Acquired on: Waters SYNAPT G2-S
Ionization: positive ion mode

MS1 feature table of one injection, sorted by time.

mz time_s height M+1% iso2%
577.521 653 5.8e2 - -
668.528 654 5.3e2 - -
1054.359 654 4.6e2 - -
194.118 654 4.1e2 - -
230.248 658 6.8e2 - -
630.549 658 5.3e2 - -
337.104 660 7.4e2 - -
149.060 660 4.5e2 - -
1008.349 663 6.8e2 - -
244.227 663 5.5e2 - -
503.678 665 1.9e3 50 -
229.086 667 4.0e3 - -
428.037 667 1.3e3 - -
836.533 667 8.1e2 84 -
385.065 667 6.5e2 - -
1028.329 667 3.7e2 - -
1006.348 668 2.2e3 41 -
281.248 670 3.6e2 - -
1007.358 676 8.1e2 - -
111.092 676 4.8e2 - -
566.730 676 4.3e2 - -
925.511 678 1.2e3 - -
814.545 678 5.2e2 - -
329.251 680 8.3e2 - -
667.526 682 1.1e3 - -
684.508 682 5.2e2 - -
279.231 684 6.2e2 - -
354.284 685 5.8e2 - -
684.497 685 4.0e2 - -
435.250 685 3.7e2 - -
161.060 689 4.8e2 - -
835.521 689 4.1e2 - -
297.239 689 3.8e2 - -
926.530 691 7.2e2 - -
384.564 693 1.4e3 - -
369.244 693 3.9e2 - -
510.686 695 4.1e3 14 -
1020.365 695 3.5e3 - -
1022.377 697 7.1e2 - -
515.345 697 6.1e2 - -
279.234 697 5.5e2 - -
151.097 697 4.4e2 - -
479.276 699 1.6e3 - -
459.178 699 1.5e3 27 -
888.573 699 1.1e3 - -
341.266 699 1.0e3 35 -
443.205 699 9.1e2 - -
927.529 699 5.8e2 - -
569.301 699 5.8e2 - -
947.499 699 5.2e2 - -
421.221 699 5.1e2 - -
281.246 699 3.9e2 - -
319.283 702 9.4e2 - -
513.373 702 4.3e2 - -
354.287 702 3.7e2 - -
363.310 704 2.6e3 22 -
385.292 704 2.2e3 31 -
1042.343 704 6.6e2 - -
461.325 704 3.6e2 - -
523.302 706 2.2e3 40 -
511.188 706 1.8e3 - -
1021.369 706 1.7e3 35 -
421.337 706 4.0e2 - -
539.278 706 3.8e2 - -
1030.353 708 5.8e2 - -
601.524 708 5.4e2 - -
445.292 708 4.8e2 - -
407.336 710 2.0e3 20 -
429.318 710 1.7e3 - -
567.327 710 1.4e3 - -
424.361 710 1.2e3 - -
551.291 710 4.7e2 - -
611.351 713 7.4e2 - -
401.265 713 4.2e2 - -
889.564 713 3.7e2 - -
480.280 713 3.7e2 - -
512.415 715 1.3e3 24 -
468.389 715 1.2e3 - -
892.546 715 1.1e3 69 -
473.344 715 1.1e3 28 -
936.567 715 9.8e2 - -
517.371 715 4.9e2 - -
459.311 715 4.6e2 - -
892.536 717 9.1e2 86 -
451.363 717 8.0e2 24 -
849.517 717 6.4e2 - -
365.135 717 4.4e2 - -
931.526 719 1.4e3 46 43
556.441 719 1.1e3 - -
325.212 719 4.8e2 - -
163.075 719 4.5e2 - -
399.250 721 2.5e3 28 -
804.490 721 8.8e2 - -
600.468 721 6.7e2 - -
299.162 721 5.9e2 - -
133.086 721 4.3e2 - -
644.493 721 4.2e2 - -
621.333 723 1.6e3 - -
335.125 723 9.9e2 - -
569.301 723 6.0e2 - -
421.228 723 5.1e2 - -
631.557 723 4.9e2 - -
322.311 726 5.3e2 - -
625.517 728 6.2e2 - -
261.127 728 4.0e2 - -
457.322 728 3.8e2 - -
517.694 730 3.1e3 52 -
760.464 730 4.1e2 - -
805.491 730 4.1e2 - -
584.330 730 4.0e2 - -
1034.382 732 4.2e3 39 19
567.328 732 1.1e3 - -
627.571 732 1.1e3 - -
425.320 732 4.5e2 - -
496.338 732 3.6e2 - -
518.696 734 8.9e2 - -
628.493 734 7.4e2 - -
413.289 734 7.4e2 - -
425.373 734 5.3e2 - -
928.512 734 4.4e2 - -
489.319 734 3.9e2 - -
603.324 736 1.4e3 - -
595.315 736 6.7e2 - -
932.627 736 6.1e2 - -
272.258 736 5.6e2 - -
399.306 736 3.9e2 - -
105.034 736 3.9e2 - -
615.503 736 3.8e2 - -
296.295 740 1.2e3 21 -
628.777 740 5.2e2 - -
1035.376 742 9.1e2 - -
606.551 742 5.4e2 - -
468.382 742 4.8e2 - -
577.309 744 7.6e2 - -
599.291 744 5.4e2 - -
628.337 744 5.1e2 - -
902.519 744 4.6e2 - -
526.313 744 3.8e2 - -
149.023 746 1.7e3 - -
313.273 746 4.1e2 - -
627.446 746 4.0e2 - -
628.321 746 3.9e2 - -
111.092 746 3.6e2 - -
583.324 748 2.1e3 - -
643.317 748 1.1e3 - -
740.524 748 5.0e2 - -
771.520 748 4.1e2 - -
889.577 750 9.0e2 - -
622.336 750 6.0e2 - -
628.827 750 5.2e2 - -
766.531 750 4.4e2 - -
665.552 750 4.3e2 60 -
762.526 750 4.0e2 - -
332.331 753 3.8e3 23 -
839.557 753 1.2e3 - -
628.715 753 6.6e2 - -
625.363 753 4.4e2 - -
913.568 753 4.3e2 - -
813.503 753 3.8e2 - -
443.335 753 3.8e2 - -
343.295 755 7.7e2 - -
628.756 755 5.6e2 - -
597.332 757 2.5e3 27 -
619.314 757 1.2e3 41 -
602.522 757 1.0e3 - -
629.476 757 5.4e2 - -
810.562 757 4.7e2 - -
604.324 757 4.4e2 - -
627.309 757 3.7e2 - -
627.574 759 1.9e3 - -
361.273 759 9.9e2 - -
661.374 759 9.7e2 - -
625.306 759 8.9e2 - -
870.557 759 8.7e2 - -
850.503 759 7.5e2 - -
402.358 759 5.5e2 - -
905.586 759 5.4e2 - -
611.539 759 4.9e2 - -
441.319 759 4.7e2 - -
468.377 759 4.2e2 - -
187.144 759 4.2e2 - -
171.150 759 3.9e2 - -
565.312 761 1.4e3 - -
507.307 761 8.2e2 47 -
347.315 761 6.8e2 - -
628.599 761 6.2e2 - -
628.841 761 5.7e2 - -
546.402 761 5.4e2 - -
628.676 761 4.5e2 - -
590.423 761 4.0e2 - -
350.253 761 4.0e2 - -
836.541 764 1.1e4 - -
339.289 764 1.5e3 - -
771.510 764 6.1e2 35 -
369.354 764 5.7e2 - -
853.565 764 4.7e2 66 -
612.544 764 3.6e2 - -
284.331 766 1.1e4 21 -
888.566 766 5.6e3 - -
788.542 766 3.5e3 48 19
628.819 766 4.5e2 - -
628.019 766 3.8e2 - -
628.460 766 3.7e2 - -
767.661 768 1.5e3 25 -
391.341 768 1.3e3 - -
601.305 768 1.3e3 - -
637.375 768 1.3e3 - -
551.333 768 1.1e3 - -
627.600 768 9.2e2 - -
287.236 768 6.9e2 - -
413.322 768 5.8e2 - -
615.541 768 5.1e2 - -
665.550 768 5.0e2 - -
793.671 768 4.9e2 - -
904.759 768 4.6e2 - -
627.843 768 4.2e2 - -
874.501 768 3.9e2 - -
483.368 768 3.8e2 - -
827.561 768 3.7e2 - -
810.551 768 3.7e2 - -
362.277 768 3.6e2 - -
812.542 770 4.5e4 45 14
837.545 770 5.1e3 - -
579.323 770 2.5e3 - -
601.518 770 2.1e3 - -
645.544 770 1.7e3 60 19
839.560 770 1.5e3 30 -
869.552 770 1.4e3 - -
283.263 770 9.9e2 - -
341.093 770 9.1e2 - -
627.705 770 8.3e2 - -
343.262 770 6.2e2 - -
928.712 770 6.1e2 - -
270.229 770 5.9e2 - -
452.394 770 5.6e2 - -
415.321 770 4.9e2 - -
337.273 770 4.8e2 - -
626.526 770 3.9e2 - -
627.534 772 6.6e5 43 -
628.575 772 1.2e3 - -
324.326 772 1.0e3 - -
628.243 772 4.6e2 - -
629.504 772 4.6e2 - -
616.500 772 4.2e2 - -
629.332 772 4.1e2 - -
629.611 772 3.6e2 - -
603.534 775 3.8e4 39 -
651.534 775 1.3e4 49 -
739.526 775 1.5e3 51 -
870.588 775 6.5e2 - -
340.292 775 4.9e2 - -
764.637 775 4.8e2 - -
860.546 775 4.6e2 - -
613.518 775 4.2e2 - -
614.489 775 4.1e2 - -
871.738 775 3.9e2 - -
341.305 778 1.3e4 23 -
603.291 778 1.1e3 36 -
427.388 778 1.1e3 - -
792.670 778 9.0e2 - -
203.179 778 7.2e2 - -
628.798 778 6.6e2 58 -
329.249 778 6.2e2 - -
621.331 778 6.0e2 - -
629.325 778 5.7e2 - -
241.235 778 5.5e2 - -
935.565 778 5.4e2 - -
566.317 778 4.9e2 - -
628.416 778 4.3e2 - -
653.548 780 8.3e3 - -
838.554 780 3.6e3 - -
599.503 780 9.3e2 - -
540.446 780 7.9e2 - -
627.834 780 4.4e2 - -
926.688 780 4.1e2 - -
269.226 782 2.2e3 - -
889.570 782 1.8e3 - -
858.527 782 1.3e3 - -
628.708 782 8.5e2 - -
479.372 782 5.7e2 - -
628.732 782 5.0e2 - -
768.663 782 4.8e2 - -
628.896 782 4.2e2 - -
267.268 782 3.9e2 - -
584.471 782 3.7e2 - -
812.496 782 3.6e2 - -
171.149 782 3.6e2 - -
945.616 784 5.8e3 - -
947.620 784 1.2e3 - -
851.504 784 7.0e2 - -
628.851 784 6.7e2 - -
465.358 784 6.3e2 - -
333.278 784 5.8e2 - -
851.562 784 5.5e2 - -
384.334 784 5.4e2 - -
427.307 784 5.0e2 - -
644.491 784 4.3e2 - -
630.616 784 4.0e2 - -
654.552 786 3.5e3 - -
606.542 786 9.2e2 - -
625.517 786 7.1e2 - -
628.605 786 7.1e2 - -
628.769 786 7.0e2 - -
403.320 786 6.7e2 - -
627.463 786 5.4e2 - -
631.495 786 5.2e2 - -
343.311 786 5.2e2 - -
279.231 786 4.6e2 - -
949.494 786 4.4e2 - -
810.524 786 4.3e2 - -
629.764 786 3.6e2 - -
628.751 788 6.5e2 - -
556.445 788 5.3e2 - -
600.469 788 5.2e2 - -
629.495 788 5.2e2 - -
441.323 788 4.9e2 - -
628.909 788 3.7e2 - -
611.347 791 4.6e3 35 13
633.330 791 2.4e3 35 -
513.370 791 1.0e3 - -
251.047 791 6.9e2 - -
549.485 791 6.9e2 - -
512.413 791 6.3e2 - -
628.478 791 5.0e2 - -
921.613 791 4.5e2 - -
453.357 791 4.3e2 - -
655.556 793 1.0e3 - -
589.518 793 9.1e2 - -
507.402 793 4.6e2 - -
363.310 795 7.1e2 - -
870.596 795 6.0e2 - -
794.678 795 5.8e2 - -
551.336 795 5.2e2 - -
400.377 795 5.1e2 - -
604.601 795 4.9e2 - -
965.802 795 3.9e2 - -
850.564 795 3.9e2 - -
505.387 797 6.0e2 - -
760.571 797 5.9e2 - -
367.335 797 5.8e2 - -
407.336 797 5.6e2 - -
590.485 797 4.1e2 - -
468.392 797 3.9e2 - -
766.654 799 2.5e3 - -
628.499 799 1.3e3 - -
631.491 799 5.7e2 - -
628.465 799 3.8e2 - -
887.562 803 1.3e4 - -
593.338 803 3.7e3 36 -
946.618 803 3.2e3 31 -
651.391 803 2.5e3 36 -
615.320 803 2.3e3 24 -
904.587 803 1.8e3 41 -
343.296 803 1.1e3 - -
552.506 803 9.8e2 - -
922.765 803 8.9e2 - -
907.541 803 7.0e2 55 -
790.556 803 6.4e2 - -
565.351 803 5.3e2 - -
631.291 803 4.9e2 - -
628.116 803 4.5e2 - -
890.567 803 4.5e2 - -
816.563 803 4.4e2 - -
628.308 803 4.2e2 108 -
301.285 803 4.2e2 - -
360.362 805 2.1e3 22 -
928.513 805 8.6e2 - -
833.601 805 7.8e2 - -
839.572 805 6.2e2 - -
598.489 805 3.7e2 - -
874.494 807 4.6e2 - -
797.529 809 1.0e3 - -
605.476 809 6.5e2 - -
429.319 809 3.8e2 - -
443.336 811 4.4e2 - -
468.374 811 3.8e2 - -
628.841 813 4.3e2 - -
565.315 816 1.1e3 - -
746.563 816 6.1e2 - -
384.329 816 4.0e2 - -
600.502 816 4.0e2 - -
161.060 818 7.5e3 - -
133.065 818 2.3e3 15 -
369.350 818 6.4e2 - -
627.462 818 4.7e2 - -
887.729 818 3.8e2 - -
615.495 820 9.1e2 - -
430.387 820 6.7e2 - -
658.509 820 5.2e2 - -
151.096 820 4.1e2 - -
949.482 820 3.9e2 - -
604.296 820 3.7e2 - -
927.728 822 5.9e2 - -
702.534 822 5.4e2 - -
794.585 822 4.6e2 - -
628.361 822 4.4e2 - -
946.774 822 3.9e2 - -
935.562 824 1.0e3 - -
594.342 824 9.0e2 - -
614.484 824 7.0e2 - -
